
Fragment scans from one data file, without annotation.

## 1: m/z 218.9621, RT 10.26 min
<mz_values>160.9566 124.9795</mz_values>
<intensity_values>999 33</intensity_values>
